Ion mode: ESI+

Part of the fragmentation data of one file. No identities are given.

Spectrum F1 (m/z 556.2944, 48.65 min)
strong (>30%): 512.2595 556.2944
medium (5-30%): 517.2066
